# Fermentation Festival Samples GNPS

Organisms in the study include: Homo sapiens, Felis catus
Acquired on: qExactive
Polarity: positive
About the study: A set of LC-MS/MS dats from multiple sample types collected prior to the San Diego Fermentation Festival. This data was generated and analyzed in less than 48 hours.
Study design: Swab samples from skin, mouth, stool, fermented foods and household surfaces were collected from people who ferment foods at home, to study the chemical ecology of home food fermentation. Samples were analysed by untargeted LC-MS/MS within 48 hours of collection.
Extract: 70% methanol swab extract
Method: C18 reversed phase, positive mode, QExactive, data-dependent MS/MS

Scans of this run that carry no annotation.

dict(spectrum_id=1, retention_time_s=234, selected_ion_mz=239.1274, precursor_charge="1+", mz_values=[105.0338, 107.0858, 109.0652, 119.0855, 153.0910, 163.0752, 175.1481, 221.1167, 221.1538, 239.1272], intensity_values=[100, 7, 6, 6, 6, 84, 7, 8, 11, 9])

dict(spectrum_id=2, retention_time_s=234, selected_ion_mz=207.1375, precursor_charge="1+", mz_values=[107.0859, 109.0651, 123.0804, 135.0804, 137.0959, 147.1167, 149.0960, 179.0704, 189.1274, 207.1378], intensity_values=[46, 35, 30, 33, 49, 35, 69, 31, 100, 90])

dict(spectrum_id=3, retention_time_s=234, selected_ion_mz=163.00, mz_values=[105.0338, 107.0858, 116.9663, 121.1011, 139.9820], intensity_values=[29, 4, 26, 2, 100])

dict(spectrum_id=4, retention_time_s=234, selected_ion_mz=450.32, mz_values=[121.0649, 125.0962, 164.1068, 171.1013, 189.1119, 227.1275, 245.1380, 278.2109, 397.2215, 415.2320], intensity_values=[45, 36, 16, 20, 69, 100, 83, 17, 22, 28])

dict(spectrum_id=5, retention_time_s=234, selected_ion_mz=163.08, mz_values=[105.0338, 107.0857, 116.9663, 121.1013, 139.9820], intensity_values=[25, 4, 25, 2, 100])

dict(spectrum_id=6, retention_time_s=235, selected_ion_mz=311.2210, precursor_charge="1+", mz_values=[107.0858, 109.1015, 125.0961, 139.1116, 149.0961, 151.1116, 163.1116, 177.1270, 275.2003, 293.2105], intensity_values=[23, 37, 36, 41, 22, 33, 41, 22, 49, 100])

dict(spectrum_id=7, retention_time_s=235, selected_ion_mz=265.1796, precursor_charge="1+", mz_values=[109.1014, 119.0856, 121.1013, 135.0802, 135.1169, 139.0752, 153.0909, 219.1741, 247.1691, 265.1784], intensity_values=[37, 23, 24, 22, 18, 100, 57, 18, 29, 77])

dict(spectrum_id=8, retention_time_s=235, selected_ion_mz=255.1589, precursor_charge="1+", mz_values=[107.0861, 109.1014, 121.1012, 125.0961, 139.0753, 151.1116, 151.1479, 191.1426, 195.1378, 237.1848], intensity_values=[24, 30, 20, 15, 19, 16, 14, 15, 100, 25])

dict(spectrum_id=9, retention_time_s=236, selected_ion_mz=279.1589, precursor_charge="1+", mz_values=[109.0649, 109.1012, 149.0232, 155.0336, 175.1115, 205.0852, 211.0963, 261.1485, 261.1848, 279.1570], intensity_values=[13, 9, 100, 15, 8, 11, 35, 11, 10, 17])

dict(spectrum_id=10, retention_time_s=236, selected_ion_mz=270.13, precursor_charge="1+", mz_values=[136.1121, 176.1432, 184.0522, 194.0730, 212.0834, 252.1145], intensity_values=[2, 46, 10, 5, 57, 100])

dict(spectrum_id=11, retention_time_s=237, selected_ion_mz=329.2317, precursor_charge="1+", mz_values=[109.1014, 121.1012, 125.0961, 139.1116, 157.1222, 163.1116, 193.1221, 211.1325, 275.2002, 293.2106], intensity_values=[54, 34, 45, 49, 36, 33, 51, 32, 54, 100])

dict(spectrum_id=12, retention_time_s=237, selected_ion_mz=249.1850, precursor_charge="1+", mz_values=[107.0857, 119.0859, 121.1013, 133.1014, 135.1168, 137.0959, 161.0962, 213.1633, 231.1748, 249.1846], intensity_values=[39, 17, 81, 33, 39, 23, 31, 18, 18, 100])

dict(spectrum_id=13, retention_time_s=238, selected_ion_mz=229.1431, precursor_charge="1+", mz_values=[109.1014, 111.0807, 119.0856, 133.1010, 147.1166, 157.1009, 175.1116, 193.1221, 211.1325, 229.1416], intensity_values=[15, 15, 13, 10, 19, 20, 29, 100, 74, 13])

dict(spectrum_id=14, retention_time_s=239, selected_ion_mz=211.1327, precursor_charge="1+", mz_values=[105.0701, 119.0856, 129.0698, 131.0855, 133.1012, 147.1166, 157.1010, 175.1115, 193.1221, 211.1325], intensity_values=[32, 37, 23, 24, 31, 41, 44, 53, 100, 46])

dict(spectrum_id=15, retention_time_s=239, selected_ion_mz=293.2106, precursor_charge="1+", mz_values=[107.0857, 145.1012, 149.0960, 151.1116, 163.1115, 165.1271, 177.1270, 223.1324, 275.2000, 293.2104], intensity_values=[14, 11, 17, 43, 28, 12, 11, 21, 24, 100])

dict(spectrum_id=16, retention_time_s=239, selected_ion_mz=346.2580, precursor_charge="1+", mz_values=[125.0960, 139.1116, 157.1220, 163.1114, 175.1114, 189.1119, 193.1221, 211.1326, 275.1998, 293.2105], intensity_values=[24, 18, 20, 28, 17, 17, 66, 94, 26, 100])

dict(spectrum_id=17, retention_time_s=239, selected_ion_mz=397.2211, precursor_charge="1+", mz_values=[107.0858, 109.1015, 125.0962, 153.0908, 171.1012, 189.1118, 209.1171, 227.1273, 245.1378, 397.2166], intensity_values=[24, 13, 100, 19, 24, 94, 18, 85, 19, 49])

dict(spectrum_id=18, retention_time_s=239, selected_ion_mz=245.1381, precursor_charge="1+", mz_values=[107.0858, 125.0962, 135.0805, 171.1015, 184.0935, 189.1121, 193.0990, 202.1031, 227.1264, 245.1365], intensity_values=[17, 100, 11, 17, 21, 65, 23, 5, 12, 59])

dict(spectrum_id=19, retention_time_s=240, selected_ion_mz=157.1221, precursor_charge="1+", mz_values=[101.0601, 111.0807, 111.1171, 115.1122, 121.1013, 139.0759, 139.1116, 157.1223], intensity_values=[7, 4, 10, 3, 46, 3, 100, 87])

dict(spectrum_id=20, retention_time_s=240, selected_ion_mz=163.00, mz_values=[105.0338, 107.0857, 116.9664, 139.9821], intensity_values=[30, 3, 26, 100])

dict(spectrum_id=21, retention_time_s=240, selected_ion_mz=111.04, mz_values=[111.0444, 111.0807, 111.0921], intensity_values=[25, 100, 14])

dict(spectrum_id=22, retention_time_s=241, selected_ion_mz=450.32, mz_values=[121.0649, 125.0962, 164.1069, 189.1120, 227.1275, 245.1380, 278.2110, 292.2264, 308.1851, 415.2320], intensity_values=[100, 10, 19, 19, 32, 16, 43, 8, 22, 11])

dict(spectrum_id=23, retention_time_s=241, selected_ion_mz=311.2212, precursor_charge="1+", mz_values=[109.1014, 125.0962, 139.1117, 151.1116, 155.1064, 163.1116, 177.1272, 275.2002, 293.2106, 311.2188], intensity_values=[33, 26, 42, 40, 25, 29, 24, 47, 100, 20])

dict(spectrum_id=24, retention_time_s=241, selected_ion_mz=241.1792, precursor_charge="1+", mz_values=[107.0858, 121.1014, 125.0961, 143.1066, 177.1636, 181.1587, 194.9432, 217.9595, 223.1676], intensity_values=[75, 4, 100, 19, 2, 2, 5, 3, 4])

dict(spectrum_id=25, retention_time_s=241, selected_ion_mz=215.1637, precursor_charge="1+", mz_values=[107.0859, 109.1013, 119.0857, 127.1119, 133.1013, 151.1478, 161.1323, 169.1584, 179.1431, 215.1619], intensity_values=[29, 74, 33, 16, 22, 74, 100, 20, 27, 38])

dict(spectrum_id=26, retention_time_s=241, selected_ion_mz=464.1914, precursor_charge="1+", mz_values=[105.0337, 149.0233, 149.0596, 193.0858], intensity_values=[10, 41, 100, 12])

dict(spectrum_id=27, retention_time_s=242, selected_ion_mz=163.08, mz_values=[105.0338, 107.0858, 116.9664, 121.1011, 139.9821], intensity_values=[31, 3, 28, 2, 100])

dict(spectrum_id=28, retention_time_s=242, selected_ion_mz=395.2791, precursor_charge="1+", mz_values=[107.0857, 125.0961, 127.1116, 133.1013, 151.1114, 155.1062, 165.1271, 189.1277, 193.1583, 209.1525], intensity_values=[41, 100, 70, 40, 35, 53, 37, 40, 35, 35])

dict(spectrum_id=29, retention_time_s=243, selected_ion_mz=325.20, mz_values=[107.0861, 109.1014, 137.0959, 179.1062, 261.1845, 271.1681, 279.1962, 289.1791, 307.1898, 325.1981], intensity_values=[36, 36, 33, 33, 57, 33, 32, 100, 82, 78])

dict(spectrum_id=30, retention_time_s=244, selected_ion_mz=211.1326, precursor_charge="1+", mz_values=[105.0338, 113.0601, 119.0856, 133.1012, 147.1166, 149.0595, 157.1008, 175.1117, 193.1220, 211.1328], intensity_values=[58, 42, 50, 45, 31, 100, 38, 45, 80, 43])

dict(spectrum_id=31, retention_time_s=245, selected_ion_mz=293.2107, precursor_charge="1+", mz_values=[107.0858, 109.1014, 145.1009, 149.0959, 151.1116, 163.1115, 177.1271, 257.1895, 275.2000, 293.2108], intensity_values=[21, 20, 20, 34, 52, 30, 21, 21, 100, 90])

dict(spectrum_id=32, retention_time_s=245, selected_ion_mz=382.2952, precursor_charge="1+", mz_values=[123.0806, 149.0598, 196.1694, 210.1850, 226.1434, 241.1792, 295.2250, 343.2726, 382.2951], intensity_values=[1, 1, 39, 8, 47, 1, 1, 1, 100])

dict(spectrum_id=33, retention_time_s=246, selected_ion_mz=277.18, mz_values=[105.0702, 107.0858, 119.0857, 121.1014, 133.1012, 135.1168, 147.1168, 149.1324, 259.1703, 277.1773], intensity_values=[6, 15, 6, 15, 7, 18, 7, 11, 6, 100])

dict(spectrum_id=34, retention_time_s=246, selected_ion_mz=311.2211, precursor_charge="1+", mz_values=[109.1014, 125.0961, 133.1012, 139.1115, 151.1117, 163.1116, 177.1271, 179.1063, 275.2001, 293.2106], intensity_values=[52, 40, 36, 42, 33, 44, 32, 33, 88, 100])

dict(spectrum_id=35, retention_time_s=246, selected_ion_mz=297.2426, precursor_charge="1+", mz_values=[105.0336, 107.0858, 109.1013, 121.1011, 125.0962, 135.1167, 153.0906, 163.0750, 279.1950, 279.2305], intensity_values=[40, 63, 100, 63, 40, 47, 67, 69, 62, 42])

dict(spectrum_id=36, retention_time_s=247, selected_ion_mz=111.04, mz_values=[111.0444, 111.0807], intensity_values=[33, 100])

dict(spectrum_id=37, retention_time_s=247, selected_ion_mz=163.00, mz_values=[105.0337, 107.0858, 116.9662, 121.1013, 139.9819], intensity_values=[28, 3, 30, 2, 100])

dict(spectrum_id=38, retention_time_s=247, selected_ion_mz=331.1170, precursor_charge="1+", mz_values=[105.0337, 107.0857, 121.0285, 149.0596, 165.0544, 277.2154], intensity_values=[13, 2, 34, 74, 100, 2])

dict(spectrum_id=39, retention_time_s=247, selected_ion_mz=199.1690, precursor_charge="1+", mz_values=[100.0759, 107.0858, 109.1013, 111.0807, 111.1171, 121.1013, 125.0963, 135.1169, 163.1479, 181.1586], intensity_values=[16, 58, 17, 24, 27, 39, 25, 23, 100, 31])

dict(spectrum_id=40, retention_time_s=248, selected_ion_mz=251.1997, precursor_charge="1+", mz_values=[107.0857, 109.1014, 119.0858, 121.1014, 133.1010, 135.1167, 147.1168, 215.1787, 233.1899, 251.2013], intensity_values=[53, 86, 32, 49, 34, 43, 41, 37, 36, 100])

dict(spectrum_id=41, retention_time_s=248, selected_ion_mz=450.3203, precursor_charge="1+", mz_values=[121.0649, 133.1011, 164.1066, 174.1123, 227.1278, 276.1591, 292.2267, 294.1694, 432.3103, 450.3189], intensity_values=[100, 3, 2, 14, 2, 4, 2, 80, 3, 3])

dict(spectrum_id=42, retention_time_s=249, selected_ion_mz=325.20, mz_values=[107.0856, 109.1013, 123.0803, 125.0962, 133.1011, 163.1117, 261.1843, 289.1793, 307.1908, 325.1978], intensity_values=[40, 58, 38, 37, 39, 42, 83, 100, 70, 79])

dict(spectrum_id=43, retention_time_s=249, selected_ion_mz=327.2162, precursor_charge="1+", mz_values=[107.0856, 109.1014, 121.1013, 123.0804, 125.0963, 137.0959, 245.1900, 263.2003, 273.1847, 291.1950], intensity_values=[33, 36, 45, 30, 33, 41, 37, 88, 41, 100])

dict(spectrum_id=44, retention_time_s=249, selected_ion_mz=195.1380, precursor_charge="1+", mz_values=[107.0858, 121.1012, 131.0853, 133.1011, 135.1168, 149.1323, 159.1166, 177.1272, 177.1635, 195.1375], intensity_values=[55, 40, 28, 65, 82, 64, 61, 39, 31, 100])

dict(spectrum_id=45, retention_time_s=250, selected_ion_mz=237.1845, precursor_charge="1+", mz_values=[107.0857, 109.0651, 109.1015, 123.1168, 127.1117, 133.1012, 145.1010, 151.1116, 155.1065, 181.0856], intensity_values=[16, 23, 17, 14, 68, 36, 24, 100, 22, 20])

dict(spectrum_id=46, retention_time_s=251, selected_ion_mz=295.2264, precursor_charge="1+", mz_values=[107.0858, 109.1014, 121.1013, 125.0962, 133.1012, 135.1169, 147.1167, 151.1116, 209.1170, 277.2157], intensity_values=[51, 40, 63, 37, 35, 48, 34, 35, 94, 100])

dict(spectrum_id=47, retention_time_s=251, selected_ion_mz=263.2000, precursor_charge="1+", mz_values=[105.0703, 107.0859, 119.0857, 121.1013, 133.1012, 135.1168, 147.1169, 149.1323, 245.1893, 263.2003], intensity_values=[14, 39, 16, 100, 21, 62, 20, 13, 17, 83])

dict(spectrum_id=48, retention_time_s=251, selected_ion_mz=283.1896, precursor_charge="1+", mz_values=[107.0858, 109.1013, 121.1014, 125.0962, 135.1170, 139.1118, 151.1115, 163.1113, 247.1692, 265.1790], intensity_values=[100, 41, 50, 87, 47, 38, 29, 35, 42, 47])

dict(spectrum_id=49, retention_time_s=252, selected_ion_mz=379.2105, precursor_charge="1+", mz_values=[125.0958, 167.0338, 209.1167, 221.0806, 239.0910, 265.1436, 275.1274, 293.1377, 311.1480, 379.2077], intensity_values=[9, 10, 21, 75, 51, 13, 15, 100, 15, 27])

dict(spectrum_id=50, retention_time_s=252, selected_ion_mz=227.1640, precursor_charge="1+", mz_values=[107.0860, 109.1014, 111.0809, 121.1011, 125.0962, 135.1167, 151.1116, 189.1121, 209.1170, 209.1539], intensity_values=[58, 81, 41, 55, 100, 31, 34, 53, 35, 43])

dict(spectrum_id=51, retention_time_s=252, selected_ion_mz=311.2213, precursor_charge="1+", mz_values=[107.0858, 109.1015, 125.0962, 133.1010, 149.0959, 163.1117, 247.2051, 257.1897, 275.2002, 293.2105], intensity_values=[26, 30, 30, 24, 29, 23, 18, 26, 100, 39])

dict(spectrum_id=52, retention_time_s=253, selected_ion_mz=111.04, mz_values=[111.0444, 111.0807], intensity_values=[42, 100])

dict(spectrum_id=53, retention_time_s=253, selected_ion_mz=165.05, mz_values=[111.0443, 116.9664, 118.9632, 119.0857, 121.0285, 121.1012, 123.0806, 123.1170, 141.9782, 147.1167], intensity_values=[7, 5, 7, 5, 100, 3, 4, 3, 48, 5])

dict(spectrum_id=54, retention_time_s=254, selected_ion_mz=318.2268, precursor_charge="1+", mz_values=[107.0857, 113.0963, 121.1018, 125.0962, 141.0912, 143.1066, 237.1852, 265.1788, 277.1420, 283.1901], intensity_values=[43, 11, 4, 100, 5, 61, 11, 5, 3, 3])

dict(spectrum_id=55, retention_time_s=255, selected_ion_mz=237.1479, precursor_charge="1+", mz_values=[109.0650, 117.0700, 121.0285, 127.1117, 133.1012, 139.0389, 151.1116, 163.0751, 181.0857, 237.1479], intensity_values=[28, 27, 36, 44, 29, 54, 78, 61, 100, 56])

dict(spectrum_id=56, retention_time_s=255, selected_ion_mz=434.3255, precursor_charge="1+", mz_values=[105.0701, 125.0961, 189.1120, 227.1274, 229.1434, 245.1379, 248.2005, 262.2161, 399.2375, 434.3256], intensity_values=[52, 6, 11, 23, 8, 8, 100, 68, 12, 14])

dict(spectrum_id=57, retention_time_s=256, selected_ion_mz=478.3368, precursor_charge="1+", mz_values=[102.0552, 104.0710, 109.1013, 149.0597, 206.1016, 224.1126, 280.2632, 298.2736, 316.2841, 478.3394], intensity_values=[8, 3, 7, 5, 13, 9, 29, 34, 100, 6])

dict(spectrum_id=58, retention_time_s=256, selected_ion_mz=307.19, mz_values=[107.0858, 135.0804, 163.0752, 191.1064, 205.1221, 207.1012, 243.1741, 261.1847, 289.1796, 307.1876], intensity_values=[18, 14, 36, 64, 100, 13, 17, 24, 58, 66])

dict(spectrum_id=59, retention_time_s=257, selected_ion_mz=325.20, mz_values=[123.0806, 125.0963, 137.0960, 191.1064, 205.1217, 209.1170, 261.1848, 271.1685, 289.1795, 307.1899], intensity_values=[34, 41, 48, 63, 58, 44, 51, 37, 100, 35])

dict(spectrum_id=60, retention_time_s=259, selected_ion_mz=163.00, mz_values=[105.0338, 116.9663, 139.9820], intensity_values=[28, 30, 100])

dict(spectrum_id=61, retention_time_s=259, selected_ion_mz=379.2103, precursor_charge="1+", mz_values=[209.1174, 221.0806, 239.0908, 251.0910, 265.1430, 275.1272, 293.1379, 311.1476, 343.1895, 379.2082], intensity_values=[21, 71, 52, 10, 16, 18, 100, 17, 14, 77])

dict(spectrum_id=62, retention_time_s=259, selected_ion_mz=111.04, mz_values=[111.0443, 111.0806, 111.0919], intensity_values=[38, 100, 17])

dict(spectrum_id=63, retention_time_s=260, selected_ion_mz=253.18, mz_values=[107.0857, 109.1014, 119.0857, 121.1012, 133.1012, 147.1169, 175.1477, 217.1586, 217.1941, 235.1691], intensity_values=[56, 73, 63, 67, 97, 65, 55, 100, 50, 65])

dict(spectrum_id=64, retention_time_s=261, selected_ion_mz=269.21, mz_values=[107.0857, 109.1015, 113.0964, 121.1012, 123.1172, 135.1168, 149.1324, 205.1948, 215.1789, 233.1904], intensity_values=[43, 37, 68, 100, 33, 82, 32, 59, 41, 44])

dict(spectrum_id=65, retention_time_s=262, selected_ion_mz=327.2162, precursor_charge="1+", mz_values=[107.0857, 111.0807, 121.1012, 133.1010, 137.0959, 227.1791, 245.1897, 263.2001, 273.1844, 291.1948], intensity_values=[23, 24, 39, 24, 24, 22, 42, 50, 62, 100])

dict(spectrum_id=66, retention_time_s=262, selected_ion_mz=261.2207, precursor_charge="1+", mz_values=[121.1013, 135.1166, 145.1010, 147.1168, 149.0233, 159.1163, 161.1320, 173.1322, 243.2103, 261.2209], intensity_values=[29, 29, 26, 28, 41, 24, 23, 24, 86, 100])

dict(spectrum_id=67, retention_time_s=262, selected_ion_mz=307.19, mz_values=[177.0906, 191.1063, 205.1220, 243.1740, 251.0908, 261.1850, 271.1693, 289.1792, 289.2150, 307.1877], intensity_values=[16, 16, 8, 25, 11, 14, 7, 34, 9, 100])

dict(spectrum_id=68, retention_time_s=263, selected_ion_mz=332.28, mz_values=[107.0856, 109.1015, 113.0963, 121.1014, 123.1170, 133.1011, 135.1168, 243.2107, 261.2209, 279.2312], intensity_values=[16, 38, 36, 28, 20, 24, 20, 16, 30, 100])

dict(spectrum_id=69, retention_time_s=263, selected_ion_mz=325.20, mz_values=[109.1013, 123.0805, 131.0856, 137.0958, 243.1741, 261.1852, 279.1958, 289.1801, 307.1924, 325.1980], intensity_values=[44, 44, 38, 53, 53, 70, 43, 100, 51, 38])

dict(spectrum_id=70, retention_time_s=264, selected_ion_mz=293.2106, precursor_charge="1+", mz_values=[107.0858, 109.1013, 119.0856, 133.1012, 147.1167, 149.0961, 151.1116, 163.1116, 275.2001, 293.2107], intensity_values=[43, 31, 29, 33, 30, 52, 51, 32, 100, 71])

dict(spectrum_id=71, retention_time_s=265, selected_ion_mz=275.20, mz_values=[105.0702, 109.1013, 119.0857, 133.1012, 145.1009, 147.1165, 159.1166, 211.2051, 257.1902, 275.2000], intensity_values=[23, 14, 25, 29, 13, 31, 14, 15, 17, 100])

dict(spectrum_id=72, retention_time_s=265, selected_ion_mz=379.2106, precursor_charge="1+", mz_values=[221.0806, 239.0909, 247.1323, 251.0908, 265.1427, 275.1277, 277.1428, 293.1378, 311.1486, 379.2078], intensity_values=[78, 42, 9, 9, 13, 14, 10, 100, 14, 36])

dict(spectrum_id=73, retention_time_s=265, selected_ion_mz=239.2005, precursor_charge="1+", mz_values=[105.0338, 109.1015, 119.0858, 121.1015, 123.1171, 133.1013, 147.1168, 163.0755, 203.1796, 211.2054], intensity_values=[15, 48, 16, 14, 24, 17, 17, 15, 25, 100])

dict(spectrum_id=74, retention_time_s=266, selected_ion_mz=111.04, mz_values=[109.0370], intensity_values=[100])

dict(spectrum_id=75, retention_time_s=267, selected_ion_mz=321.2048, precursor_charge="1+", mz_values=[105.0702, 107.0860, 109.0650, 109.1017, 133.1015, 163.1122, 275.2003, 285.1844, 303.1945, 321.2035], intensity_values=[12, 13, 15, 12, 11, 11, 12, 11, 19, 100])

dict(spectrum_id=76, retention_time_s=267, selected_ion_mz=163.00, mz_values=[105.0338, 116.9663, 139.9821, 145.0645], intensity_values=[34, 29, 100, 2])

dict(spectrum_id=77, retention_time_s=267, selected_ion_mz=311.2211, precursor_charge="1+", mz_values=[107.0858, 109.1014, 121.1013, 137.0961, 139.1116, 155.1063, 167.1066, 247.2057, 275.2001, 293.2106], intensity_values=[39, 100, 49, 37, 51, 39, 39, 42, 100, 92])

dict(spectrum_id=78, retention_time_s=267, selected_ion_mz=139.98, mz_values=[111.9685, 116.9662, 139.9821], intensity_values=[3, 100, 68])

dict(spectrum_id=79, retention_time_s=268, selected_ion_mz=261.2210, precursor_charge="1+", mz_values=[121.1013, 135.1168, 147.1167, 149.1324, 161.1323, 163.1116, 175.1480, 177.1272, 243.2104, 261.2209], intensity_values=[13, 15, 13, 11, 13, 49, 13, 10, 39, 100])

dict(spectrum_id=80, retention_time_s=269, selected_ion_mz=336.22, mz_values=[109.1015, 119.0491, 123.0436, 136.0756, 147.0435, 165.0545, 182.0811, 212.1725, 318.2104, 336.2220], intensity_values=[1, 1, 1, 27, 1, 21, 20, 3, 2, 100])

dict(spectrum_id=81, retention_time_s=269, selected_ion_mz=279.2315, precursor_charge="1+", mz_values=[107.0857, 109.1014, 121.1012, 127.1118, 135.1168, 149.1321, 163.1117, 243.2099, 261.2212, 279.2314], intensity_values=[44, 62, 58, 100, 64, 30, 20, 22, 43, 41])

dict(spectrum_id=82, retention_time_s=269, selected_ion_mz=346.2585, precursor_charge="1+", mz_values=[109.1014, 123.1169, 137.1324, 167.1065, 181.1221, 229.1947, 247.2054, 265.2158, 275.2003, 293.2106], intensity_values=[5, 6, 3, 3, 4, 5, 18, 100, 6, 13])

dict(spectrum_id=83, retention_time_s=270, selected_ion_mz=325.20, mz_values=[107.0858, 109.1013, 137.0959, 151.0751, 163.1116, 179.1065, 193.1220, 237.1456, 289.1794, 325.1980], intensity_values=[25, 30, 25, 51, 29, 46, 100, 26, 55, 28])

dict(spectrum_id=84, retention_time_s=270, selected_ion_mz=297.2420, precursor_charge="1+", mz_values=[107.0860, 109.1014, 121.1012, 127.1119, 135.1167, 149.1324, 233.2260, 243.2118, 261.2206, 279.2315], intensity_values=[53, 79, 85, 68, 100, 80, 56, 33, 57, 48])

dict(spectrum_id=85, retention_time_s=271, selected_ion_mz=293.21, mz_values=[135.1166, 139.0752, 149.0961, 151.1115, 163.1115, 181.1221, 229.1948, 247.2052, 275.2001, 293.2100], intensity_values=[42, 57, 39, 67, 51, 60, 42, 93, 96, 100])

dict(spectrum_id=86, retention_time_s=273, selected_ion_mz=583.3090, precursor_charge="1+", mz_values=[183.0987, 197.0783, 211.0937, 213.1119, 227.1274, 395.2035, 409.2185, 423.1964, 437.2135, 583.3060], intensity_values=[6, 6, 12, 4, 8, 35, 18, 13, 8, 100])

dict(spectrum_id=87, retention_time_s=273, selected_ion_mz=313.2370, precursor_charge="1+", mz_values=[107.0857, 109.1014, 111.0806, 119.0856, 121.1012, 125.0961, 133.1011, 135.1168, 149.0598, 277.2157], intensity_values=[47, 76, 41, 48, 41, 49, 43, 35, 40, 100])

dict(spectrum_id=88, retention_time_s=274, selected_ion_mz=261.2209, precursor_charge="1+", mz_values=[121.1012, 133.1012, 135.1168, 147.1167, 149.0960, 161.1322, 163.1114, 173.1323, 243.2103, 261.2208], intensity_values=[26, 15, 18, 16, 43, 24, 15, 12, 52, 100])

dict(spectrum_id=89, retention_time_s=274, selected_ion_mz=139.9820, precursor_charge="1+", mz_values=[111.9684, 116.9662, 139.9820], intensity_values=[3, 100, 69])

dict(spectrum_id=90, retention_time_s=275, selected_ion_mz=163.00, mz_values=[105.0338, 116.9663, 139.9820], intensity_values=[53, 29, 100])

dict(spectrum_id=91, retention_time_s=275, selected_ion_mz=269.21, mz_values=[107.0858, 109.1014, 121.1013, 123.1169, 135.0802, 135.1167, 141.1272, 215.1793, 233.1894, 251.2000], intensity_values=[47, 46, 80, 52, 58, 41, 100, 42, 45, 64])

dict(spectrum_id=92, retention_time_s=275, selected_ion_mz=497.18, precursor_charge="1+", mz_values=[123.0805, 125.0960, 129.0523, 233.0780, 277.0678, 291.1947, 305.0996, 375.1405, 381.0935, 497.1776], intensity_values=[2, 1, 5, 30, 8, 1, 1, 6, 23, 100])

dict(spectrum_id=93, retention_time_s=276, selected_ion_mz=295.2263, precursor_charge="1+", mz_values=[107.0857, 119.0856, 121.1012, 133.1011, 135.1167, 137.0960, 151.1116, 221.1168, 259.2053, 277.2158], intensity_values=[38, 46, 55, 46, 41, 44, 47, 36, 43, 100])

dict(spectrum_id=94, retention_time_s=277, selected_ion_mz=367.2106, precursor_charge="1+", mz_values=[121.1012, 152.9947, 162.9788, 167.0336, 180.9894, 207.0650, 223.0962, 225.0754, 281.1375, 367.2076], intensity_values=[5, 9, 11, 30, 66, 21, 83, 100, 7, 17])

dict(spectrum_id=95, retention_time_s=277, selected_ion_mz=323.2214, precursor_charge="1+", mz_values=[107.0857, 109.1013, 121.1012, 135.1165, 137.0959, 207.1374, 277.2155, 287.1998, 305.2115, 323.2186], intensity_values=[24, 19, 24, 20, 20, 50, 28, 19, 26, 100])

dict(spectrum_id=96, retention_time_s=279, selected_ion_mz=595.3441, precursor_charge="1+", mz_values=[133.0863, 211.0945, 267.1204, 351.1761, 351.2137, 407.2420, 439.2285, 495.2537, 577.3351, 595.3458], intensity_values=[2, 3, 2, 1, 16, 10, 4, 4, 1, 100])

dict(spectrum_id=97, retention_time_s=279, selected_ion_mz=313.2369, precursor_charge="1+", mz_values=[109.1014, 119.0856, 121.1012, 133.1010, 135.1167, 137.0958, 165.1272, 259.2050, 277.2155, 295.2261], intensity_values=[17, 23, 16, 17, 16, 14, 22, 23, 100, 65])

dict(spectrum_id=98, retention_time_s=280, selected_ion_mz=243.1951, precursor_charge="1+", mz_values=[107.0857, 109.1014, 119.0855, 123.1168, 133.1014, 135.1165, 147.1164, 179.1790, 189.1636, 243.1928], intensity_values=[22, 100, 17, 67, 22, 16, 15, 31, 41, 19])

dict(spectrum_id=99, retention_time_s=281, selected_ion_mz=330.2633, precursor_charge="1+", mz_values=[107.0857, 109.1014, 121.1012, 133.1012, 135.1167, 139.1115, 149.1324, 165.1270, 259.2051, 277.2158], intensity_values=[25, 22, 26, 26, 25, 28, 28, 23, 31, 100])

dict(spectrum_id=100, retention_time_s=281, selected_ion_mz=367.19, mz_values=[152.9946, 162.9788, 167.0336, 180.9894, 198.9997, 207.0649, 223.0961, 225.0754, 237.0519, 281.1377], intensity_values=[14, 15, 18, 100, 4, 12, 44, 57, 4, 4])

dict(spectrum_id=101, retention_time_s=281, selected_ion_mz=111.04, mz_values=[102.9563], intensity_values=[100])

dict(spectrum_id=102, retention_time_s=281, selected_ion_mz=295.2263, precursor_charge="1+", mz_values=[107.0857, 109.1014, 113.0963, 133.1011, 147.1167, 151.1116, 165.1272, 259.2051, 277.2157, 295.2261], intensity_values=[20, 20, 21, 19, 16, 28, 47, 16, 100, 78])

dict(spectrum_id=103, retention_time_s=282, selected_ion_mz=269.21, mz_values=[107.0857, 109.1015, 113.0598, 121.1013, 123.1168, 135.1168, 205.1948, 215.1792, 233.1897, 251.2008], intensity_values=[45, 44, 54, 100, 34, 64, 40, 40, 40, 34])

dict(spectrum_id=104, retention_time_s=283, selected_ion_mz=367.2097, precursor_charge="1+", mz_values=[152.9946, 162.9790, 167.0336, 180.9894, 207.0647, 211.0942, 223.0962, 225.0754, 281.1384, 367.2078], intensity_values=[8, 10, 30, 56, 18, 11, 82, 100, 8, 28])

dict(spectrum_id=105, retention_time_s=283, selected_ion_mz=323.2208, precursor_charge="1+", mz_values=[107.0858, 137.0959, 167.1429, 207.1377, 221.1533, 259.1694, 259.2049, 277.2155, 305.2107, 323.2182], intensity_values=[30, 36, 100, 55, 36, 40, 30, 86, 32, 31])

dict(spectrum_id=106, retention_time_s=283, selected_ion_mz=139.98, mz_values=[111.9685, 116.9661, 139.9820], intensity_values=[6, 100, 75])

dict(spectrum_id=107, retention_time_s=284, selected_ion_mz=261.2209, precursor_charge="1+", mz_values=[121.1012, 131.0855, 135.1169, 145.1009, 149.0233, 159.1165, 163.1115, 173.1327, 243.2105, 261.2210], intensity_values=[24, 16, 20, 13, 26, 15, 14, 16, 53, 100])

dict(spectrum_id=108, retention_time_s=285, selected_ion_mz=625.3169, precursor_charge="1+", mz_values=[125.0959, 189.1120, 211.0938, 227.1272, 249.1092, 381.1840, 415.2329, 437.2138, 625.3174], intensity_values=[4, 6, 37, 15, 3, 2, 3, 72, 100])

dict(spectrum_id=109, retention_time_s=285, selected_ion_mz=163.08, mz_values=[105.0338, 107.0857, 116.9663, 139.9820], intensity_values=[59, 2, 28, 100])

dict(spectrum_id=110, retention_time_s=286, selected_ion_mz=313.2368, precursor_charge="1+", mz_values=[109.1014, 125.0961, 127.1118, 133.1011, 147.1166, 165.1272, 179.1427, 231.2105, 277.2157, 295.2261], intensity_values=[12, 10, 26, 13, 13, 14, 55, 10, 60, 100])

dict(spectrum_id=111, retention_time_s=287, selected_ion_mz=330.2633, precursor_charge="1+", mz_values=[107.0858, 109.1014, 119.0858, 133.1012, 135.1168, 139.1116, 147.1166, 149.1322, 155.1065, 277.2157], intensity_values=[56, 100, 49, 54, 58, 60, 44, 45, 48, 77])

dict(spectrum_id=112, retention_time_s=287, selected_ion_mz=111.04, mz_values=[111.0442, 111.0558, 111.0807, 111.0921], intensity_values=[27, 7, 100, 20])

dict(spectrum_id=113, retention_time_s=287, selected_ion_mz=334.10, mz_values=[105.0338, 106.0371, 149.0596, 150.0629, 151.0650, 179.0012, 197.0119, 215.0224, 267.0535, 285.0640], intensity_values=[95, 5, 100, 22, 13, 8, 22, 7, 15, 4])

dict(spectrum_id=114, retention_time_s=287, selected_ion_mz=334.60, mz_values=[105.0337, 106.0370, 149.0596, 150.0629, 151.0650, 179.0012, 197.0118, 215.0223, 267.0534, 285.0638], intensity_values=[98, 11, 100, 27, 11, 9, 26, 9, 17, 5])

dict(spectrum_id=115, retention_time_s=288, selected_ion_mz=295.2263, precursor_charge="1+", mz_values=[109.1013, 121.1014, 127.1119, 133.1012, 147.1168, 151.1116, 165.1271, 179.1429, 277.2158, 295.2262], intensity_values=[19, 17, 27, 28, 25, 16, 19, 100, 52, 73])

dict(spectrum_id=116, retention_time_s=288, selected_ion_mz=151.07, mz_values=[105.0338, 106.0371, 107.0395, 107.0857], intensity_values=[69, 52, 100, 5])

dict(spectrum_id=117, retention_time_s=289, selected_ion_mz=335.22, mz_values=[105.0338, 106.0371, 149.0596, 150.0629, 151.0650, 197.0119, 198.0153, 215.0223, 267.0535, 335.2187], intensity_values=[100, 29, 86, 42, 12, 27, 8, 10, 11, 42])

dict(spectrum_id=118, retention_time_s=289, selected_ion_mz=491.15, mz_values=[105.0338, 149.0596, 150.0629, 197.0119, 267.0536, 273.0774, 334.0956, 371.0796, 475.1057, 476.1091], intensity_values=[78, 100, 6, 10, 12, 6, 64, 28, 79, 13])
